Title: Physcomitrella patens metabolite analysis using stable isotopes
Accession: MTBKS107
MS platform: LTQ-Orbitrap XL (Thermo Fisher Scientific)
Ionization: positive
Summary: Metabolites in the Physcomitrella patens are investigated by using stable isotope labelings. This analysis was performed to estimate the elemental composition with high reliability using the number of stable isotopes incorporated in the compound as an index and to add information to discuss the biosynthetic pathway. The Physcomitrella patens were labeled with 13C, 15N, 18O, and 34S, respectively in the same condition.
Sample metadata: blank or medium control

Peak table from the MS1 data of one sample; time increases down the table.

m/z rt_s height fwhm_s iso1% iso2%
242.426 352 7.0e3 21 - -
298.914 352 6.5e3 28 - -
202.951 354 2.3e4 18 - -
158.952 354 1.3e4 62 - -
186.952 354 1.2e4 16 - -
195.123 354 9.0e3 152 - -
243.978 354 8.3e3 72 - -
169.965 354 6.6e3 30 - -
354.319 354 6.1e3 32 - -
246.935 356 6.4e4 96 - -
112.018 356 1.8e4 43 - -
182.982 356 1.7e4 18 - -
230.984 356 1.6e4 23 - -
208.944 356 1.1e4 67 - -
141.952 356 9.9e3 105 - -
578.594 356 9.3e3 12 - -
578.755 356 8.3e3 11 - -
158.949 356 6.1e3 12 - -
148.977 356 4.6e3 16 - -
172.018 358 5.5e4 126 - -
199.991 358 2.1e4 42 - -
200.000 358 6.9e3 9 - -
409.031 358 6.6e3 18 - -
189.961 358 6.5e3 44 - -
201.983 360 2.2e4 55 - -
200.033 360 1.4e4 76 - -
578.529 360 1.0e4 16 - -
578.580 360 8.6e3 27 - -
113.958 360 5.9e3 34 - -
702.214 360 5.8e3 37 - -
158.976 360 5.4e3 9 - -
110.522 361 2.7e4 23 - -
215.024 361 2.1e4 60 - -
260.924 361 2.0e4 62 - -
173.989 361 1.6e4 58 - -
197.862 361 1.5e4 30 - -
578.612 361 1.1e4 25 - -
578.584 361 1.0e4 27 - -
274.901 361 1.0e4 102 - -
187.995 361 1.0e4 11 - -
296.038 361 9.4e3 39 - -
168.484 361 7.7e3 25 - -
241.998 361 7.2e3 32 - -
235.169 361 5.9e3 27 - -
140.987 361 5.9e3 35 - -
349.864 361 5.6e3 14 - -
102.007 361 5.4e3 23 - -
155.003 363 2.3e4 49 - -
178.009 363 2.0e4 102 - -
158.971 363 1.1e4 21 - -
363.790 363 1.0e4 46 - -
234.959 363 9.2e3 67 - -
250.209 363 7.7e3 16 - -
375.863 363 6.5e3 41 - -
578.676 363 6.4e3 7 - -
162.053 363 6.1e3 9 - -
285.066 363 5.7e3 35 - -
205.143 363 5.6e3 18 - -
259.894 363 5.6e3 34 - -
240.040 363 5.5e3 23 - -
236.184 363 5.1e3 37 - -
271.087 365 4.3e4 39 11 -
202.951 365 2.2e4 26 - -
312.113 365 2.0e4 23 - -
157.999 365 1.5e4 18 - -
230.946 365 1.5e4 54 - -
133.557 365 1.3e4 25 - -
578.726 365 1.0e4 12 - -
200.024 365 6.9e3 14 - -
200.422 365 6.4e3 20 - -
282.222 365 6.4e3 27 - -
234.944 365 5.8e3 28 - -
147.970 367 5.0e4 72 - -
158.958 367 4.7e4 14 - -
143.042 367 1.6e4 44 - -
277.965 367 1.4e4 63 - -
173.033 367 1.3e4 66 - -
173.027 367 1.2e4 46 - -
130.010 367 1.1e4 16 - -
231.055 367 9.4e3 87 - -
183.982 367 8.6e3 14 - -
480.157 367 8.3e3 202 - -
177.025 367 6.6e3 49 - -
171.996 367 5.4e3 25 - -
169.998 370 1.9e4 89 - -
162.956 370 1.8e4 49 - -
203.983 370 1.5e4 51 - -
293.899 370 1.0e4 34 - -
199.975 370 9.9e3 28 - -
158.949 370 9.2e3 25 - -
578.570 370 7.9e3 14 - -
274.007 370 7.0e3 29 - -
170.971 370 6.8e3 27 - -
281.247 370 5.8e3 19 - -
539.146 370 5.5e3 23 - -
228.019 372 6.3e4 44 - -
200.972 372 6.0e4 48 - -
404.816 372 1.8e4 60 - -
187.957 372 1.8e4 34 - -
184.997 372 1.3e4 50 - -
159.958 372 1.0e4 44 - -
185.985 372 8.9e3 62 - -
202.988 372 7.6e3 59 - -
455.874 372 7.0e3 34 - -
335.959 372 4.9e3 28 - -
288.919 374 1.7e4 34 - -
199.996 374 1.4e4 12 - -
472.250 374 1.3e4 50 - -
156.494 374 8.5e3 44 - -
214.107 374 6.5e3 10 - -
204.985 375 3.7e4 39 - -
200.988 375 2.9e4 49 - -
158.968 375 2.7e4 12 - -
219.019 375 1.6e4 25 - -
236.009 375 1.3e4 68 - -
154.967 375 1.0e4 25 - -
276.970 375 1.0e4 34 - -
578.519 375 8.0e3 11 - -
252.911 375 7.8e3 33 - -
183.963 375 7.8e3 19 - -
106.534 375 7.4e3 14 - -
508.211 375 7.1e3 14 - -
223.462 375 6.4e3 42 - -
188.960 375 5.9e3 12 - -
244.947 375 4.8e3 12 - -
183.986 377 1.9e4 131 - -
347.874 377 1.6e4 72 - -
214.960 377 1.6e4 75 - -
228.986 377 1.5e4 37 - -
187.996 377 9.2e3 42 - -
186.964 377 8.4e3 10 - -
489.257 377 6.0e3 36 - -
158.985 377 5.2e3 19 - -
184.961 379 5.9e4 37 - -
274.930 379 4.2e4 74 - -
145.930 379 1.1e4 39 - -
216.003 379 9.2e3 28 - -
397.191 379 7.8e3 57 - -
111.968 379 7.3e3 21 - -
320.031 379 6.9e3 25 - -
369.196 379 6.3e3 32 - -
299.082 379 5.7e3 10 - -
236.975 379 5.3e3 12 - -
182.994 379 4.7e3 19 - -
176.921 379 4.6e3 10 - -
275.889 381 4.1e4 63 - -
158.964 381 4.1e4 7 - -
258.886 381 3.9e4 82 - -
158.958 381 3.3e4 11 - -
190.003 381 3.3e4 102 - -
292.941 381 3.2e4 87 - -
253.910 381 2.2e4 75 - -
251.914 381 1.9e4 64 - -
225.987 381 1.5e4 33 - -
186.960 381 1.3e4 40 - -
237.938 381 1.1e4 33 - -
159.985 381 9.5e3 16 - -
117.935 381 8.6e3 51 - -
185.972 381 8.0e3 30 - -
439.859 381 7.5e3 43 - -
350.915 381 7.5e3 35 - -
200.985 381 7.4e3 60 - -
411.864 381 6.6e3 62 - -
159.962 382 6.3e4 46 - -
302.020 382 2.3e4 81 - -
233.980 382 2.1e4 56 - -
302.896 382 2.0e4 49 - -
199.013 382 1.9e4 44 - -
203.946 382 1.4e4 25 - -
199.995 382 1.3e4 7 - -
190.951 382 8.6e3 43 - -
202.469 382 7.8e3 46 - -
257.071 382 7.6e3 19 - -
189.962 382 7.5e3 12 - -
206.434 382 6.9e3 39 - -
100.956 382 6.3e3 26 - -
149.030 382 5.8e3 11 - -
250.991 384 5.4e4 40 - -
191.953 384 2.6e4 43 - -
144.485 384 2.4e4 76 - -
135.479 384 1.7e4 30 - -
437.863 384 1.4e4 40 - -
211.474 384 1.2e4 74 - -
322.950 384 1.2e4 69 - -
264.004 384 1.1e4 79 - -
218.982 384 9.4e3 60 - -
212.951 384 8.7e3 51 - -
578.658 384 8.3e3 26 - -
263.865 384 7.2e3 44 - -
186.980 386 1.0e4 108 - -
208.420 386 9.9e3 34 - -
201.999 386 5.3e3 13 - -
127.506 388 3.0e4 32 - -
158.491 388 8.4e3 56 - -
219.001 390 3.9e4 30 - -
172.984 390 3.2e4 25 - -
172.969 390 2.8e4 15 - -
172.988 390 2.0e4 21 - -
172.960 390 1.6e4 19 - -
279.004 390 1.2e4 27 - -
